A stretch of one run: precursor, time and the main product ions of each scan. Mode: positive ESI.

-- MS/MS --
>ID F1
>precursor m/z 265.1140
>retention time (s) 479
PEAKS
93.0701 : 40 / 105.0715 : 46 / 107.0894 : 53 / 121.1008 : 64 / 131.0900 : 22 / 135.0800 : 38 / 136.0935 : 20 / 149.0986 : 56 / 149.1344 : 65 / 159.1171 : 71
159.1287 : 21 / 177.1274 : 100 / 177.1360 : 23 / 205.1315 : 34

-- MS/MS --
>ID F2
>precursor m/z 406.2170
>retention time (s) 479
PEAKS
177.1282 : 26 / 205.1228 : 78 / 206.1276 : 9 / 233.1174 : 12 / 237.1505 : 26 / 265.1436 : 100 / 266.1480 : 12 / 269.1754 : 13 / 297.1704 : 5

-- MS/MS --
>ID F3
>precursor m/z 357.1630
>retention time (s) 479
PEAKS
135.0845 : 5 / 149.0964 : 4 / 149.1345 : 10 / 159.1153 : 5 / 177.1275 : 84 / 178.1334 : 8 / 187.1124 : 7 / 205.1237 : 100 / 206.1287 : 11 / 219.1357 : 3
233.1189 : 4 / 237.1524 : 9 / 265.1446 : 8 / 265.1562 : 5

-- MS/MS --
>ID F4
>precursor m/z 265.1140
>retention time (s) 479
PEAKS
107.0878 : 100 / 121.0713 : 29 / 121.1018 : 58 / 121.1089 : 19 / 131.0858 : 33 / 135.0846 : 79 / 149.0976 : 69 / 149.1335 : 41 / 159.1112 : 21 / 159.1200 : 57
163.1116 : 19 / 177.1233 : 37 / 177.1337 : 48 / 205.1230 : 36

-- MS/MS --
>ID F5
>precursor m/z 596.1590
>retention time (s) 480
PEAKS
149.0238 : 29 / 207.0659 : 100 / 208.0691 : 7 / 208.0795 : 4 / 355.0850 : 7 / 413.1237 : 24 / 561.1378 : 8 / 562.1500 : 4

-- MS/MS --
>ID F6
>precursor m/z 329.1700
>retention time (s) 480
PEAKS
93.0682 : 8 / 119.0887 : 7 / 121.0965 : 5 / 121.1090 : 9 / 149.0932 : 13 / 149.1393 : 6 / 159.1204 : 9 / 177.1284 : 100 / 178.1348 : 7 / 187.1115 : 7
205.1226 : 71 / 206.1258 : 8 / 206.1370 : 4 / 312.2752 : 11

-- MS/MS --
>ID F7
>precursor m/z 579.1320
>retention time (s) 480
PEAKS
149.0220 : 39 / 149.0331 : 6 / 207.0673 : 100 / 208.0703 : 3 / 355.0771 : 6 / 355.0926 : 4 / 413.1270 : 21 / 414.1228 : 3 / 414.1423 : 4 / 561.1404 : 3

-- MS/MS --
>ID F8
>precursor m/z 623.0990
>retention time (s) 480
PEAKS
171.0018 : 11 / 207.0658 : 100 / 229.0484 : 55 / 411.1270 : 10 / 417.1905 : 9 / 445.2037 : 10 / 450.2062 : 8 / 457.0887 : 31 / 497.2498 : 10 / 519.2521 : 11
523.7931 : 11 / 541.9783 : 20 / 583.3231 : 8 / 595.3080 : 18

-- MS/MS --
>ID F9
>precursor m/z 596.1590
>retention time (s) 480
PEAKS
149.0241 : 24 / 207.0661 : 100 / 208.0682 : 6 / 413.1217 : 22 / 414.1266 : 4 / 561.1475 : 8

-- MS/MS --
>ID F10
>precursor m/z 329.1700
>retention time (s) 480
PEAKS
121.0996 : 13 / 121.1071 : 6 / 135.0771 : 9 / 149.0929 : 9 / 149.1375 : 6 / 159.1184 : 16 / 177.1296 : 100 / 187.1171 : 12 / 205.1215 : 72 / 206.1297 : 13
237.1547 : 7 / 265.1429 : 10 / 289.1652 : 6 / 312.2735 : 5

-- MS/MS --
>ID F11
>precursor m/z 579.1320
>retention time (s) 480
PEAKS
149.0230 : 43 / 207.0653 : 100 / 208.0678 : 5 / 355.0830 : 7 / 413.1236 : 10 / 414.1324 : 4

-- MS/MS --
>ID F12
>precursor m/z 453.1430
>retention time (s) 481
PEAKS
87.0367 : 13 / 109.1059 : 13 / 180.1423 : 15 / 242.1595 : 19 / 243.9512 : 13 / 261.1818 : 15 / 298.2664 : 15 / 328.2412 : 13 / 343.6531 : 17 / 394.2914 : 16
412.2556 : 100 / 413.2611 : 35 / 418.7596 : 29 / 453.1418 : 24

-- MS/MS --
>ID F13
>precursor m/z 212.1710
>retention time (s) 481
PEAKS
74.0596 : 4 / 83.0913 : 6 / 88.0770 : 27 / 102.0949 : 8 / 130.1218 : 100 / 130.1306 : 32 / 131.1246 : 3 / 142.0831 : 3 / 156.1469 : 3 / 197.1169 : 4

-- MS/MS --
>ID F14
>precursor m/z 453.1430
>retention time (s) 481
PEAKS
213.0368 : 5 / 240.9310 : 5 / 250.0838 : 6 / 264.1559 : 4 / 271.2049 : 7 / 309.2121 : 6 / 354.1258 : 4 / 371.0649 : 4 / 372.2047 : 4 / 389.3594 : 5
412.2323 : 10 / 412.2599 : 100 / 413.2662 : 23 / 435.2660 : 4

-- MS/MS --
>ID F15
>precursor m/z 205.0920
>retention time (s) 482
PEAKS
91.0549 : 71 / 105.0722 : 97 / 107.0817 : 46 / 107.0868 : 100 / 115.0569 : 42 / 117.0708 : 51 / 121.0996 : 36 / 129.0705 : 38 / 131.0907 : 28 / 135.0803 : 24
143.0910 : 23 / 144.1042 : 28 / 145.0960 : 31 / 159.1179 : 26

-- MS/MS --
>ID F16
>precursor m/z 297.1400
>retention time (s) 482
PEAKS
119.0904 : 13 / 121.0999 : 11 / 121.1123 : 8 / 135.0826 : 11 / 149.0936 : 5 / 149.1325 : 11 / 157.1031 : 6 / 159.1178 : 24 / 177.1303 : 100 / 178.1322 : 12
187.1237 : 6 / 205.1175 : 21 / 205.1269 : 21 / 206.1339 : 7

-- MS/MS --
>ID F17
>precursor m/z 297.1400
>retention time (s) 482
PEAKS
107.0837 : 9 / 119.0914 : 15 / 133.0728 : 10 / 135.0815 : 9 / 135.0891 : 10 / 135.1181 : 10 / 149.0978 : 11 / 159.1145 : 11 / 159.1207 : 11 / 163.1128 : 10
177.1279 : 100 / 205.1212 : 28 / 205.1287 : 29 / 206.1189 : 7

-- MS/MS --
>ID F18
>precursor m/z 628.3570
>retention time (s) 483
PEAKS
152.1083 : 28 / 152.1180 : 19 / 196.1390 : 14 / 252.2006 : 100 / 270.2058 : 15 / 331.2117 : 22 / 359.1656 : 15 / 416.2385 : 20 / 440.2644 : 21 / 496.3300 : 26
566.3488 : 15 / 605.7104 : 19 / 610.3375 : 15 / 628.3644 : 19

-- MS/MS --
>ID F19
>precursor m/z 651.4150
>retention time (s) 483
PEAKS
366.2135 : 54 / 375.2308 : 63 / 394.9532 : 100 / 436.2737 : 79 / 454.8606 : 56 / 459.1770 : 52 / 463.1129 : 83 / 478.2789 : 56 / 501.2917 : 81 / 504.1379 : 71
545.0710 : 73 / 552.1187 : 67 / 566.7648 : 96 / 612.0140 : 52

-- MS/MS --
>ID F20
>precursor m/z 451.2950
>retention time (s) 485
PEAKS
268.2638 : 100 / 269.2716 : 14 / 411.1996 : 16

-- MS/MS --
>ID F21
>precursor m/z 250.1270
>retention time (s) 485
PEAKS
93.0694 : 37 / 107.0830 : 18 / 159.1176 : 19 / 179.0782 : 19 / 195.1169 : 17 / 208.1117 : 47 / 209.1244 : 18 / 220.1091 : 37 / 221.1203 : 100 / 232.0856 : 17
232.1768 : 24 / 235.0600 : 18 / 235.1307 : 92 / 235.1419 : 55

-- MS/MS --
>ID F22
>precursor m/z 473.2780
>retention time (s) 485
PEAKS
206.0464 : 96 / 207.0476 : 11 / 237.0917 : 14 / 247.1419 : 8 / 268.2658 : 100 / 287.0865 : 13 / 313.3263 : 20 / 335.3031 : 54 / 351.1039 : 9 / 388.1617 : 10
414.1545 : 8 / 436.2467 : 9 / 438.2681 : 8 / 450.2819 : 39

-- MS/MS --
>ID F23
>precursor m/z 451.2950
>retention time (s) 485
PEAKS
268.2642 : 100 / 269.2681 : 13 / 411.1990 : 12

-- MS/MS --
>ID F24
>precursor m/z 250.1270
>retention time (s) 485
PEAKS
81.0406 : 35 / 105.0737 : 19 / 119.0808 : 19 / 135.0794 : 28 / 138.1072 : 20 / 175.1535 : 28 / 181.1023 : 21 / 208.1084 : 39 / 221.1240 : 100 / 221.1351 : 45
223.8583 : 26 / 235.0779 : 20 / 235.1319 : 77 / 236.1249 : 27

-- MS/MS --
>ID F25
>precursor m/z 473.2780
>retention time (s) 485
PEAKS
206.0454 : 66 / 206.0601 : 11 / 223.1416 : 6 / 267.2493 : 7 / 268.2578 : 42 / 268.2671 : 100 / 269.2710 : 7 / 335.2981 : 9 / 350.1644 : 7 / 375.3347 : 10
397.1242 : 7 / 421.3134 : 7 / 433.2207 : 7 / 455.2407 : 8

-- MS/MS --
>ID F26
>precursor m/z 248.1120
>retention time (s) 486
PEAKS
93.0760 : 49 / 94.0752 : 49 / 105.0699 : 49 / 121.1047 : 86 / 124.9955 : 58 / 149.1197 : 67 / 165.0695 : 53 / 167.1248 : 56 / 175.1569 : 52 / 192.0993 : 49
206.0917 : 58 / 206.1102 : 100 / 220.1123 : 53 / 232.1156 : 48

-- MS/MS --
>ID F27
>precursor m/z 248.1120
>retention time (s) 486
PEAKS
91.0566 : 26 / 95.0868 : 53 / 105.0741 : 31 / 133.1025 : 29 / 161.1460 : 44 / 162.0959 : 29 / 166.1102 : 27 / 189.1652 : 34 / 203.0964 : 44 / 207.0982 : 36
220.1132 : 77 / 231.1194 : 33 / 233.0498 : 38 / 248.1102 : 100

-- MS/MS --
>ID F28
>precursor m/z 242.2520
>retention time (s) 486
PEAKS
57.0711 : 47 / 61.0415 : 35 / 81.0703 : 41 / 105.0781 : 27 / 106.0793 : 26 / 145.1019 : 35 / 155.0414 : 52 / 172.1210 : 36 / 199.0875 : 49 / 200.1127 : 100
200.1206 : 49 / 212.1530 : 36 / 214.1176 : 37 / 226.1257 : 27

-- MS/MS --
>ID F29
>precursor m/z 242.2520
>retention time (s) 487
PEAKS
79.0604 : 45 / 95.0888 : 34 / 105.0765 : 26 / 186.0878 : 26 / 200.0976 : 41 / 200.1145 : 51 / 201.1074 : 29 / 209.1302 : 23 / 212.1094 : 100 / 214.1153 : 26
214.1290 : 35 / 215.0942 : 26 / 226.1273 : 26 / 227.1457 : 35

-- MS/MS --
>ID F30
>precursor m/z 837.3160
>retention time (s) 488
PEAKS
233.1513 : 7 / 315.2354 : 6 / 407.1299 : 5 / 493.1727 : 9 / 553.3093 : 5 / 561.2060 : 7 / 579.1972 : 6 / 580.2111 : 7 / 653.2569 : 5 / 678.8791 : 5
708.9742 : 5 / 756.9262 : 5 / 828.9164 : 6 / 837.3066 : 100

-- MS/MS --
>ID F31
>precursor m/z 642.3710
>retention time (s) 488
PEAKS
138.1012 : 17 / 156.1025 : 20 / 224.1710 : 43 / 238.1809 : 100 / 238.1922 : 39 / 382.2336 : 32 / 387.2095 : 14 / 454.2814 : 33 / 468.2937 : 38 / 468.3136 : 30
624.3795 : 30 / 625.3727 : 16 / 625.3893 : 14 / 642.3801 : 14

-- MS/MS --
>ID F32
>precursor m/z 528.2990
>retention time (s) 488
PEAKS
90.0643 : 51 / 124.0804 : 64 / 138.0960 : 49 / 144.0813 : 100 / 183.1541 : 73 / 188.1016 : 51 / 233.1059 : 56 / 249.1675 : 89 / 249.1989 : 55 / 266.2135 : 82
281.0862 : 80 / 379.2038 : 80 / 487.2509 : 75 / 518.7711 : 62

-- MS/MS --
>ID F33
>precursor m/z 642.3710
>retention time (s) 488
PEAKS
138.0983 : 64 / 213.1131 : 32 / 224.1662 : 58 / 227.1250 : 28 / 238.1828 : 100 / 245.1488 : 20 / 369.1998 : 21 / 369.2169 : 22 / 387.2024 : 34 / 454.2805 : 21
468.3033 : 21 / 482.3172 : 20 / 624.3936 : 50 / 642.3702 : 20

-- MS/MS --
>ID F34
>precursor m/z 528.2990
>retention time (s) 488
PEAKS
88.0513 : 73 / 133.0871 : 84 / 249.1914 : 51 / 250.9663 : 82 / 264.0981 : 52 / 276.1398 : 66 / 281.0830 : 58 / 335.2411 : 61 / 385.1618 : 49 / 437.2516 : 61
471.1148 : 100 / 480.2895 : 73 / 511.1942 : 79 / 511.3314 : 46

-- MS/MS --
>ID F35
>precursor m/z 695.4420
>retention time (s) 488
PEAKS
339.2112 : 35 / 356.8504 : 35 / 369.1676 : 29 / 415.1776 : 31 / 419.1436 : 29 / 478.2206 : 55 / 510.7896 : 61 / 534.1431 : 32 / 568.8428 : 33 / 595.3185 : 100
615.1270 : 46 / 656.1996 : 45 / 659.1352 : 31 / 690.7520 : 38

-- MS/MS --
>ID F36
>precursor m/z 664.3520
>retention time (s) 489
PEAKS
140.0728 : 43 / 244.7844 : 54 / 263.1316 : 43 / 265.1096 : 37 / 346.1789 : 35 / 351.0947 : 38 / 409.1965 : 37 / 423.2086 : 43 / 490.2749 : 100 / 544.2684 : 68
594.7117 : 41 / 610.3497 : 67 / 644.3538 : 43 / 646.9630 : 48

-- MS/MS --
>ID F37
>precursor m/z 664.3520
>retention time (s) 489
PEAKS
281.1999 : 24 / 292.1988 : 50 / 365.1564 : 100 / 365.2426 : 25 / 406.3931 : 33 / 424.3710 : 35 / 433.1828 : 27 / 448.0215 : 26 / 483.5154 : 24 / 509.1867 : 27
517.2486 : 36 / 521.1402 : 24 / 564.2794 : 27 / 649.8302 : 76

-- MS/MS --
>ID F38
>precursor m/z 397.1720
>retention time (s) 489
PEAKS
100.1116 : 15 / 111.0422 : 16 / 111.0533 : 28 / 128.0716 : 77 / 153.1229 : 8 / 182.1517 : 41 / 210.1469 : 100 / 210.1586 : 44 / 252.2381 : 8 / 280.1994 : 29
353.2151 : 8 / 357.1842 : 8 / 361.1672 : 11 / 361.2014 : 8

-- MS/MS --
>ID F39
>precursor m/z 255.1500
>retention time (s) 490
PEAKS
93.0774 : 44 / 105.0670 : 32 / 135.1123 : 35 / 137.0717 : 29 / 141.0680 : 27 / 170.0999 : 35 / 171.1068 : 49 / 184.1099 : 33 / 186.0917 : 100 / 199.1355 : 29
200.1433 : 34 / 205.2136 : 40 / 228.0966 : 55 / 231.0809 : 32

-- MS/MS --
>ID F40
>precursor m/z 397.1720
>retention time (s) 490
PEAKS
83.0836 : 11 / 100.0752 : 17 / 111.0439 : 32 / 111.0509 : 15 / 128.0707 : 100 / 129.0539 : 11 / 135.1198 : 9 / 173.1226 : 8 / 182.1572 : 35 / 210.1464 : 54
210.1580 : 39 / 280.2037 : 8 / 293.1499 : 8 / 357.2143 : 16

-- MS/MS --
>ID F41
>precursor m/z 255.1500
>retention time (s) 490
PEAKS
69.0691 : 53 / 79.0557 : 50 / 91.0556 : 51 / 107.0847 : 75 / 107.0894 : 100 / 109.1034 : 60 / 127.0452 : 55 / 128.0609 : 58 / 147.9823 : 53 / 167.0715 : 74
186.0953 : 81 / 199.1385 : 80 / 200.1051 : 79 / 241.1035 : 68

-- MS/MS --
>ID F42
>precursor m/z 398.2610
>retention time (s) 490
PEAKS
91.0589 : 8 / 100.0761 : 18 / 100.1148 : 15 / 111.0469 : 19 / 128.0671 : 21 / 128.0744 : 48 / 135.1228 : 14 / 182.1565 : 33 / 210.1482 : 100 / 280.1863 : 7
327.1467 : 8 / 357.1945 : 8 / 357.2073 : 20 / 381.2025 : 7

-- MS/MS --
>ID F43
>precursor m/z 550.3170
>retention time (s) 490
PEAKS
124.0804 : 31 / 130.0484 : 49 / 205.0486 : 31 / 221.1460 : 61 / 259.0306 : 42 / 342.0975 : 28 / 382.1536 : 63 / 384.1521 : 100 / 393.2136 : 39 / 397.1575 : 49
405.2127 : 36 / 425.2924 : 27 / 492.7891 : 25 / 539.7095 : 53

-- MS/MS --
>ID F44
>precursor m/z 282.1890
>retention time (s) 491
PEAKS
95.0868 : 57 / 95.0956 : 72 / 109.0995 : 52 / 137.1403 : 59 / 163.1112 : 99 / 172.1227 : 57 / 177.0429 : 94 / 191.0988 : 78 / 193.1092 : 54 / 210.1284 : 62
223.1342 : 54 / 239.1652 : 100 / 251.1663 : 64 / 264.2399 : 74

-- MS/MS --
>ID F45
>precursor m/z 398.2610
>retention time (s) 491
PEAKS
82.0637 : 13 / 111.0418 : 19 / 111.0484 : 12 / 128.0729 : 37 / 135.1157 : 12 / 153.1298 : 21 / 182.1514 : 16 / 210.1519 : 100 / 211.1555 : 15 / 252.2362 : 25
270.2491 : 12 / 280.1982 : 12 / 327.1474 : 22 / 398.2551 : 24

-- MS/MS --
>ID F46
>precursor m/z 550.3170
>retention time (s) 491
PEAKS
111.0779 : 57 / 180.0782 : 39 / 186.0930 : 38 / 234.1321 : 60 / 265.1512 : 41 / 267.0827 : 37 / 345.1458 : 40 / 350.2188 : 73 / 368.7551 : 40 / 381.1533 : 54
382.1494 : 59 / 383.1471 : 45 / 468.2769 : 57 / 532.1962 : 100

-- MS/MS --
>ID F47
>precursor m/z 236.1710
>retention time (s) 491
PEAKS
83.0540 : 11 / 88.9605 : 10 / 91.0539 : 24 / 93.0686 : 14 / 95.0877 : 15 / 108.0557 : 9 / 124.1181 : 17 / 192.1439 : 13 / 207.0993 : 22 / 207.1145 : 23
208.0880 : 15 / 209.1038 : 17 / 221.1220 : 100 / 222.0511 : 17

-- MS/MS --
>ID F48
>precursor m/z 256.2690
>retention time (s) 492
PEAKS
60.0836 : 58 / 131.0901 : 78 / 148.0898 : 50 / 157.0871 : 37 / 159.0904 : 47 / 163.1531 : 44 / 169.1085 : 56 / 170.1022 : 37 / 187.0890 : 100 / 211.0540 : 49
214.1291 : 77 / 227.0974 : 67 / 227.1661 : 38 / 242.1793 : 42

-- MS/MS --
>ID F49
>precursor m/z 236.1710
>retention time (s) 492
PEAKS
77.0449 : 27 / 93.0719 : 22 / 95.0878 : 43 / 105.0704 : 18 / 121.0978 : 28 / 135.0871 : 15 / 138.9684 : 32 / 151.1192 : 16 / 193.0949 : 34 / 206.0955 : 33
208.1130 : 40 / 215.1943 : 18 / 220.1193 : 19 / 221.1242 : 100

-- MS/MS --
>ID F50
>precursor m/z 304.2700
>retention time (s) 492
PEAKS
58.0686 : 6 / 91.0548 : 100 / 92.0581 : 7 / 149.0223 : 3 / 149.0274 : 6 / 212.2378 : 78 / 213.2455 : 8

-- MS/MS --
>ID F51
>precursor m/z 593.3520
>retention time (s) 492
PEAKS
102.0703 : 7 / 170.1269 : 8 / 183.0643 : 5 / 210.1509 : 5 / 341.1173 : 8 / 377.2044 : 5 / 379.0779 : 7 / 383.0258 : 6 / 425.1853 : 100 / 426.1763 : 7
426.1877 : 12 / 450.1937 : 7 / 506.7572 : 8 / 533.2514 : 7

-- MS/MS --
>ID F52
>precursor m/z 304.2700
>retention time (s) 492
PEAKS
58.0664 : 3 / 91.0545 : 100 / 149.0240 : 6 / 212.2378 : 69 / 213.2420 : 10

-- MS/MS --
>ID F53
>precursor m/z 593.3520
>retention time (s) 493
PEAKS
227.0609 : 27 / 274.1697 : 35 / 323.1055 : 20 / 332.6660 : 17 / 360.8290 : 26 / 415.1459 : 18 / 424.1724 : 20 / 425.1751 : 93 / 425.1909 : 100 / 472.8501 : 16
477.1417 : 19 / 532.2911 : 18 / 552.1602 : 34 / 557.3069 : 16

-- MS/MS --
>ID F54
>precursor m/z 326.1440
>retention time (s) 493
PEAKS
98.9906 : 39 / 121.1028 : 58 / 124.1112 : 36 / 145.0226 : 36 / 161.1296 : 29 / 177.1657 : 26 / 202.8652 : 49 / 226.8766 : 37 / 238.1730 : 29 / 283.2126 : 37
284.1991 : 42 / 285.1026 : 35 / 308.1399 : 30 / 308.1662 : 100

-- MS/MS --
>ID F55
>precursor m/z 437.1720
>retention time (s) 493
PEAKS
86.1011 : 43 / 94.0301 : 83 / 107.0863 : 48 / 136.1235 : 49 / 140.1187 : 86 / 159.0792 : 100 / 225.1628 : 65 / 235.1399 : 43 / 303.0989 : 51 / 303.1123 : 86
313.1827 : 49 / 334.2576 : 43 / 372.2388 : 48 / 417.3191 : 46

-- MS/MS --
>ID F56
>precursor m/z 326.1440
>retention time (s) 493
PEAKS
121.0334 : 64 / 124.0055 : 75 / 125.0247 : 51 / 137.0393 : 67 / 168.1396 : 73 / 177.1129 : 73 / 177.1377 : 66 / 179.0822 : 49 / 241.1436 : 51 / 249.1337 : 79
267.0515 : 45 / 285.0972 : 60 / 285.1067 : 100 / 286.1674 : 60

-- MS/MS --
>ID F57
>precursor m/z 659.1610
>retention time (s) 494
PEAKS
149.0244 : 21 / 149.0399 : 28 / 229.0429 : 29 / 229.0505 : 100 / 265.1079 : 23 / 297.0519 : 52 / 413.1238 : 48 / 431.2121 : 26 / 435.1103 : 35 / 453.1115 : 21
453.1644 : 33 / 601.1826 : 32 / 607.8311 : 23 / 612.3234 : 35

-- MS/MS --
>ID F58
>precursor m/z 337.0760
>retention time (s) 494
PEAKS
91.0539 : 100 / 92.0301 : 32 / 121.0688 : 27 / 149.0949 : 33 / 149.1332 : 42 / 150.1392 : 27 / 203.1160 : 51 / 207.1469 : 35 / 233.1699 : 42 / 255.1427 : 30
261.1267 : 56 / 292.1678 : 44 / 297.1440 : 36 / 319.2276 : 27

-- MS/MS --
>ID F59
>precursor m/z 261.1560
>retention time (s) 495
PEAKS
105.0684 : 22 / 105.0751 : 21 / 119.0928 : 19 / 131.0835 : 44 / 132.0871 : 36 / 133.1010 : 28 / 159.1108 : 23 / 159.1192 : 78 / 159.1288 : 20 / 173.1364 : 100
215.1777 : 19 / 217.1949 : 21 / 246.1292 : 30 / 247.0581 : 39

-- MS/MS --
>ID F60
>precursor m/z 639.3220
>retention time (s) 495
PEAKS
265.1192 : 100 / 293.2252 : 31 / 337.1089 : 90 / 385.1229 : 29 / 437.2227 : 60 / 451.2262 : 49 / 457.6934 : 34 / 462.6983 : 28 / 470.2137 : 46 / 471.2138 : 31
515.9733 : 49 / 558.1760 : 37 / 621.3099 : 30 / 623.3092 : 43

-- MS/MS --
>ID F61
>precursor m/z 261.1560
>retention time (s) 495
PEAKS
95.0917 : 25 / 107.0963 : 27 / 119.0820 : 20 / 129.0722 : 27 / 131.0895 : 37 / 131.0955 : 20 / 133.1051 : 28 / 133.1122 : 22 / 159.1179 : 41 / 161.1297 : 20
171.1227 : 34 / 173.1331 : 45 / 226.1647 : 19 / 247.0567 : 100

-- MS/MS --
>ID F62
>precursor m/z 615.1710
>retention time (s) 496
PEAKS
219.9426 : 3 / 337.1063 : 100 / 338.1106 : 22

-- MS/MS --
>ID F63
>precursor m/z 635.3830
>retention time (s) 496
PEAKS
133.0908 : 66 / 144.0813 : 100 / 202.1151 : 70 / 259.1900 : 89 / 265.1407 : 68 / 377.2300 : 94 / 472.1954 : 60 / 518.2768 : 57 / 553.2200 : 57 / 563.3740 : 85
577.3300 : 83 / 587.3309 : 64 / 601.3646 : 57 / 607.3405 : 68

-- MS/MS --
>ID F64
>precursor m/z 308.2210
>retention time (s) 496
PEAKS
93.0732 : 30 / 98.0959 : 17 / 107.0854 : 27 / 121.0681 : 15 / 124.1140 : 18 / 156.1799 : 15 / 161.1353 : 12 / 173.1366 : 15 / 180.1759 : 100 / 208.1624 : 14
208.1695 : 32 / 219.1655 : 15 / 228.2368 : 29 / 253.0867 : 12

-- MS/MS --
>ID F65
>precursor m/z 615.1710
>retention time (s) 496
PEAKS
103.0828 : 3 / 301.0753 : 8 / 337.1048 : 100 / 338.1085 : 10 / 368.1300 : 4 / 508.6030 : 5

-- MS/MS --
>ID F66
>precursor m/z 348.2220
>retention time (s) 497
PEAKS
69.0714 : 25 / 105.0739 : 24 / 123.0463 : 26 / 208.1281 : 26 / 217.1408 : 47 / 221.1251 : 62 / 260.1628 : 30 / 267.1220 : 81 / 269.1915 : 32 / 313.1679 : 100
313.1804 : 79 / 313.1947 : 34 / 319.2397 : 87 / 332.2796 : 26

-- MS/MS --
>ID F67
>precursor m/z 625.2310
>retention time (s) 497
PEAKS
195.0631 : 6 / 281.1011 : 37 / 367.1422 : 100 / 368.1473 : 15 / 453.1742 : 73 / 454.1858 : 9 / 539.2106 : 48 / 540.2094 : 7

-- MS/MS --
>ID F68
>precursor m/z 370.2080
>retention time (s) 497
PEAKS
109.0727 : 4 / 120.0435 : 5 / 120.0508 : 3 / 160.0765 : 28 / 172.0731 : 5 / 242.1514 : 16 / 242.1682 : 6 / 243.1584 : 4 / 288.1596 : 100 / 289.1631 : 9
353.1677 : 4

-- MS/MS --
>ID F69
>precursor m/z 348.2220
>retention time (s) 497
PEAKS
107.0928 : 100 / 119.0879 : 56 / 169.0989 : 53 / 179.1447 : 75 / 193.0853 : 53 / 195.0532 : 79 / 235.0882 : 69 / 266.1084 : 92 / 267.2147 : 95 / 284.2090 : 53
307.1227 : 61 / 313.1746 : 69 / 330.1079 : 61 / 330.2057 : 53

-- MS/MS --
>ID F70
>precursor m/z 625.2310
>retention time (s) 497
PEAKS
195.0664 : 6 / 281.1036 : 36 / 367.1398 : 100 / 368.1391 : 7 / 453.1761 : 76 / 454.1850 : 8 / 539.1967 : 16 / 539.2170 : 55 / 540.2110 : 9

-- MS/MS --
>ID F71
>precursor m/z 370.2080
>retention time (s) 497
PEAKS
83.0906 : 8 / 137.0587 : 4 / 160.0667 : 5 / 160.0720 : 14 / 160.0789 : 14 / 242.1545 : 23 / 242.1663 : 20 / 243.1538 : 4 / 265.1514 : 7 / 288.1626 : 100
288.1726 : 37 / 289.1620 : 36 / 328.1860 : 5 / 329.1543 : 11

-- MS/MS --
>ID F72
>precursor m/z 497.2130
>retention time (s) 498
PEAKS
110.0360 : 28 / 123.0478 : 8 / 209.0788 : 3 / 210.0867 : 100 / 210.1011 : 13 / 211.0867 : 10 / 211.0985 : 11 / 309.1249 : 5 / 309.1366 : 7 / 311.1479 : 17
312.1526 : 5

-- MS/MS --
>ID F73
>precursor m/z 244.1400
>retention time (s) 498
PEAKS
119.0863 : 26 / 144.0794 : 36 / 144.0912 : 18 / 145.0597 : 8 / 145.0671 : 22 / 145.0849 : 5 / 146.0708 : 4 / 162.0915 : 100 / 163.0912 : 7 / 163.1018 : 8
172.0787 : 5 / 190.0011 : 5 / 214.1341 : 5 / 227.1804 : 4

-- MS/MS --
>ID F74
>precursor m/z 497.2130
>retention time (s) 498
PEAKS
110.0339 : 18 / 123.0419 : 11 / 209.0765 : 4 / 210.0865 : 100 / 211.0886 : 6 / 309.1367 : 16 / 311.1464 : 9 / 397.1819 : 4

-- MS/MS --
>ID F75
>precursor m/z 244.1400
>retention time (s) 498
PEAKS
98.9720 : 5 / 115.0556 : 17 / 117.0682 : 10 / 117.0745 : 14 / 119.0866 : 11 / 144.0785 : 29 / 144.0883 : 21 / 145.0641 : 49 / 145.0739 : 7 / 147.1106 : 6
162.0913 : 100 / 163.1027 : 9 / 226.1712 : 8 / 227.1494 : 9

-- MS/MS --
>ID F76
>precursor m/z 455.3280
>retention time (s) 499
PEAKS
161.1389 : 29 / 177.1610 : 18 / 203.1846 : 16 / 234.1732 : 20 / 235.1744 : 15 / 241.1251 : 16 / 263.0621 : 19 / 407.3348 : 22 / 414.1484 : 15 / 419.3356 : 21
425.3397 : 35 / 437.3380 : 100 / 438.3193 : 18 / 438.3480 : 36

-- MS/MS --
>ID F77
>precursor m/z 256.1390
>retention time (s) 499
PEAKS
109.0993 : 39 / 147.1196 : 33 / 171.1053 : 42 / 172.0800 : 26 / 200.1168 : 61 / 201.1160 : 40 / 223.1328 : 58 / 227.1053 : 84 / 227.1202 : 35 / 238.1501 : 28
238.1651 : 100 / 239.1399 : 30 / 242.1080 : 29 / 242.1283 : 31

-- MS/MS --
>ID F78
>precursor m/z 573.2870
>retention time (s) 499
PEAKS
100.1107 : 80 / 165.0477 : 74 / 218.1735 : 65 / 223.9202 : 96 / 229.0461 : 84 / 262.9193 : 59 / 277.0716 : 71 / 298.1593 : 57 / 356.0962 : 100 / 395.0742 : 78
436.2516 : 94 / 439.5341 : 65 / 453.2225 : 57 / 474.2568 : 98

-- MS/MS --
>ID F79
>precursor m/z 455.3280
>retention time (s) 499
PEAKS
107.0804 : 15 / 133.1095 : 15 / 173.1365 : 26 / 187.1512 : 25 / 208.1752 : 17 / 213.1678 : 41 / 269.1832 : 21 / 283.2000 : 16 / 333.1082 : 18 / 347.1801 : 21
379.2101 : 25 / 415.1905 : 24 / 425.3512 : 24 / 437.3484 : 100

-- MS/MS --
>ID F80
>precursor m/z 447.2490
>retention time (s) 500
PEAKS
138.0305 : 100 / 215.1942 : 39 / 256.1400 : 48 / 271.1263 : 51 / 302.8938 : 57 / 310.2838 : 44 / 316.1243 : 44 / 346.1440 : 42 / 351.1939 : 35 / 361.2174 : 80
366.2202 : 38 / 393.2851 : 53 / 405.1699 : 37 / 407.1426 : 57

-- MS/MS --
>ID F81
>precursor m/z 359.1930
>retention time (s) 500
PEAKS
109.1080 : 53 / 137.9684 : 50 / 188.0852 : 67 / 191.1382 : 83 / 201.0945 : 50 / 211.1138 : 85 / 213.1042 : 97 / 231.9005 : 88 / 234.1548 : 47 / 235.8707 : 47
299.1341 : 52 / 313.2604 : 60 / 342.3186 : 77 / 359.1908 : 100

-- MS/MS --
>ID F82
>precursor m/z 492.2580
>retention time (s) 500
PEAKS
112.1145 : 13 / 121.1079 : 13 / 231.1334 : 14 / 259.1362 : 14 / 291.1654 : 25 / 319.1519 : 75 / 323.1910 : 14 / 324.1944 : 15 / 351.1878 : 100 / 355.2075 : 21
375.2515 : 16 / 383.2085 : 27 / 451.2314 : 12 / 452.2661 : 12

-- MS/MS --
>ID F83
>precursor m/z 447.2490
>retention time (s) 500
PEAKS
100.1127 : 44 / 173.0957 : 39 / 175.2274 : 35 / 201.0365 : 39 / 226.0891 : 61 / 234.1393 : 32 / 257.1098 : 35 / 258.0769 : 33 / 287.1030 : 39 / 289.1136 : 36
385.2488 : 33 / 403.9191 : 49 / 406.1820 : 64 / 407.1964 : 100

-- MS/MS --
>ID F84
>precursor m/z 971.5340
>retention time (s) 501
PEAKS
177.1632 : 7 / 403.3642 : 9 / 405.3746 : 13 / 406.3530 : 14 / 423.3661 : 100 / 424.3681 : 23 / 451.3669 : 8 / 452.3681 : 9 / 469.3551 : 11 / 469.3749 : 23
487.3814 : 8 / 581.3796 : 32 / 627.3956 : 16 / 633.4256 : 7

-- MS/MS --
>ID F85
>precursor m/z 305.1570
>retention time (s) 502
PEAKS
113.0338 : 100 / 113.0400 : 30 / 141.0257 : 59 / 141.0359 : 98 / 178.0902 : 15 / 180.1000 : 24 / 180.1109 : 19 / 195.1154 : 39 / 196.1125 : 10 / 212.1179 : 10
212.1277 : 11 / 223.1039 : 91 / 223.1142 : 60 / 289.1487 : 22

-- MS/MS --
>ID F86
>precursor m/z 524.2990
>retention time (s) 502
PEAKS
89.0653 : 74 / 105.0717 : 100 / 121.0644 : 60 / 121.0711 : 53 / 133.0850 : 84 / 149.0299 : 35 / 165.0850 : 37 / 165.0932 : 33 / 200.1599 : 52 / 209.1250 : 41
212.1409 : 31 / 223.1148 : 42 / 269.1490 : 56 / 403.2328 : 45

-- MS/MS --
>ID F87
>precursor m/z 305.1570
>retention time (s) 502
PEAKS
83.0833 : 4 / 83.0904 : 3 / 113.0354 : 93 / 141.0307 : 100 / 178.0898 : 9 / 180.1021 : 4 / 180.1093 : 5 / 189.1357 : 5 / 195.1134 : 5 / 195.1226 : 5
196.1037 : 5 / 223.1087 : 84 / 224.1139 : 8 / 287.2661 : 5

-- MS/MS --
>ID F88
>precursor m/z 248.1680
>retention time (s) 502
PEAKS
105.0688 : 65 / 109.1074 : 46 / 120.9639 : 100 / 120.9984 : 42 / 133.0952 : 58 / 138.0269 : 42 / 145.1050 : 50 / 170.0667 : 61 / 203.1714 : 71 / 204.0642 : 53
204.1379 : 83 / 219.0609 : 53 / 219.1281 : 68 / 233.0941 : 58

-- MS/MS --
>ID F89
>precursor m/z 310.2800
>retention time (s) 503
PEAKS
81.0754 : 8 / 95.0871 : 18 / 98.0992 : 6 / 100.1198 : 13 / 105.0710 : 6 / 157.0715 : 8 / 157.1093 : 9 / 186.8965 : 5 / 228.2334 : 100 / 229.2392 : 5
257.1772 : 5 / 265.1627 : 6 / 269.1677 : 6 / 269.1900 : 10

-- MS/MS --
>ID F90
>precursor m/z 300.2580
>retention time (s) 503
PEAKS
58.0687 : 64 / 104.0696 : 100 / 109.1036 : 57 / 121.0996 : 47 / 133.1080 : 36 / 143.0847 : 60 / 153.0265 : 44 / 159.1133 : 34 / 171.0821 : 60 / 260.1580 : 48
282.1931 : 85 / 283.1957 : 49 / 283.2862 : 40 / 285.2444 : 47

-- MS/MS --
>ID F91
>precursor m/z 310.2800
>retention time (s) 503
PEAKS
95.0931 : 12 / 145.0997 : 9 / 161.0956 : 12 / 210.2254 : 9 / 210.2327 : 17 / 228.0958 : 10 / 228.2308 : 100 / 264.0961 : 9 / 268.1833 : 21 / 270.1102 : 8
282.1731 : 23 / 292.1693 : 10 / 292.2071 : 11 / 310.2765 : 9

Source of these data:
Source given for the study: cover crops
Preparation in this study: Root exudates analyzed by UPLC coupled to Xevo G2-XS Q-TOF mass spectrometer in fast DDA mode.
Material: root exudate
Dataset: CoverCrop RootExudates LCMS/MS DDA
Accession: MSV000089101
